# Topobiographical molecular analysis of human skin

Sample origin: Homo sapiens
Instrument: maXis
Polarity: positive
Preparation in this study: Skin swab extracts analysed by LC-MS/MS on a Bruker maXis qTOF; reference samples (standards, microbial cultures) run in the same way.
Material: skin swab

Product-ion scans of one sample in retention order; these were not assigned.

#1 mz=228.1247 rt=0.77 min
n MZ height
1 95.083 7
2 116.070 17
3 118.087 20
4 128.949 9
5 145.930 16
6 163.941 12
7 181.951 12
8 183.114 45
9 184.116 7
10 186.840 5
11 186.954 19
12 204.968 9
13 209.091 7
14 228.122 100

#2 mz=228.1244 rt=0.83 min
n MZ height
1 105.034 6
2 109.102 6
3 114.971 6
4 116.071 9
5 117.069 6
6 118.087 9
7 125.095 6
8 167.071 6
9 181.951 9
10 183.113 20
11 186.958 13
12 196.086 6
13 210.106 7
14 228.122 100

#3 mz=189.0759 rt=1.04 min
n MZ height
1 89.038 10
2 91.053 15
3 115.054 63
4 116.051 12
5 118.065 34
6 119.070 8
7 141.058 9
8 142.064 19
9 143.072 22
10 144.081 30
11 146.060 100
12 147.065 27
13 170.060 17
14 171.062 10

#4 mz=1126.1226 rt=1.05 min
n MZ height
1 118.065 10
2 142.065 8
3 144.079 13
4 146.061 16
5 147.063 19
6 159.092 20
7 188.070 82
8 189.072 10
9 195.096 9
10 205.097 100
11 206.101 23
12 708.574 8
13 922.007 58
14 923.008 23

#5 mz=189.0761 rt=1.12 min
n MZ height
1 91.053 6
2 115.053 16
3 117.059 8
4 118.065 24
5 139.981 6
6 142.066 8
7 143.073 9
8 144.080 25
9 146.060 100
10 147.062 7
11 167.980 5
12 170.059 9
13 171.062 5
14 189.072 21

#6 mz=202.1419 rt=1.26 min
n MZ height
1 91.054 6
2 115.055 10
3 118.065 14
4 130.066 14
5 132.080 6
6 140.051 5
7 142.065 5
8 143.074 7
9 144.082 8
10 146.060 28
11 159.090 4
12 188.070 100

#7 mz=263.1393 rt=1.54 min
n MZ height
1 102.055 8
2 112.988 8
3 132.100 28
4 142.046 18
5 187.107 8
6 188.074 8
7 198.113 12
8 203.031 15
9 205.104 8
10 243.138 12
11 244.118 17
12 245.095 18
13 261.143 100
14 263.141 14

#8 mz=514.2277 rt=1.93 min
n MZ height
1 110.072 19
2 148.062 34
3 149.059 9
4 209.078 8
5 235.093 39
6 267.107 9
7 326.153 10
8 365.130 9
9 496.228 9
10 505.211 19
11 505.717 22
12 506.204 11
13 512.498 10
14 514.222 100

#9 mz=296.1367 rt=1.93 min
n MZ height
1 103.055 40
2 120.081 57
3 130.046 10
4 166.086 100
5 168.086 15
6 186.091 19
7 212.018 9
8 232.095 21
9 233.111 12
10 240.248 10
11 257.249 21
12 273.168 10
13 278.100 40
14 288.148 10

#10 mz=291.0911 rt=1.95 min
n MZ height
1 115.052 8
2 119.049 10
3 123.044 52
4 127.039 10
5 132.054 8
6 139.039 100
7 140.039 35
8 147.045 25
9 165.054 31
10 169.051 16
11 207.063 38
12 233.079 8
13 273.083 13
14 291.087 27

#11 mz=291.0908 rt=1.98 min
n MZ height
1 123.044 63
2 139.039 100
3 147.042 14
4 148.048 9
5 161.055 8
6 163.040 6
7 165.055 23
8 207.064 29
9 208.064 8
10 214.081 6
11 233.070 9
12 249.075 8
13 273.074 10
14 291.089 18

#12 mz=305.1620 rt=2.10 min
n MZ height
1 94.041 9
2 122.036 15
3 137.059 100
4 138.062 24
5 147.044 11
6 195.137 17
7 203.130 9
8 229.092 9
9 233.158 10
10 238.105 10
11 249.040 13
12 262.152 9
13 275.126 9
14 285.108 19
